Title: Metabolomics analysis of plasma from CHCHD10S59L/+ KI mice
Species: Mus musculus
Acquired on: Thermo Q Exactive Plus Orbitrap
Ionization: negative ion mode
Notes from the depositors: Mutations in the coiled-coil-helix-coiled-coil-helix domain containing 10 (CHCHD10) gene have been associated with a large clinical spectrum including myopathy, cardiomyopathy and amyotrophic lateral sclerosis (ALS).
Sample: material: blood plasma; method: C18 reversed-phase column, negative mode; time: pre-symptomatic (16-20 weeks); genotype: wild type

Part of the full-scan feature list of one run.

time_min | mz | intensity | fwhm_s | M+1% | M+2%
16.37 | 283.265 | 3.1e5 | 2 | - | -
16.37 | 142.928 | 2.8e5 | 4 | - | -
16.37 | 255.233 | 2.7e5 | 2 | - | -
16.37 | 207.967 | 2.5e5 | 3 | - | -
16.37 | 529.463 | 2.5e5 | 2 | 35 | -
16.37 | 297.244 | 2.3e5 | 2 | - | -
16.37 | 129.975 | 2.2e5 | 2 | - | -
16.37 | 576.276 | 2.1e5 | 2 | - | -
16.37 | 146.921 | 1.9e5 | 2 | - | -
16.37 | 177.956 | 1.9e5 | 3 | - | -
16.37 | 235.926 | 1.9e5 | 2 | - | -
16.38 | 225.061 | 1.9e5 | 3 | - | -
16.38 | 118.926 | 4.6e5 | 3 | - | -
16.38 | 307.196 | 4.0e5 | 2 | - | -
16.38 | 383.190 | 3.6e5 | 3 | 37 | -
16.38 | 536.389 | 3.3e5 | 3 | - | -
16.38 | 100.932 | 6.4e5 | 4 | - | -
16.38 | 528.277 | 2.3e5 | 3 | - | -
16.38 | 101.023 | 2.2e5 | 12 | - | -
16.39 | 355.159 | 2.6e5 | 4 | - | -
16.42 | 514.286 | 9.8e5 | 2 | 24 | -
16.42 | 582.272 | 2.0e5 | 2 | - | -
16.43 | 617.390 | 3.0e5 | 5 | - | -
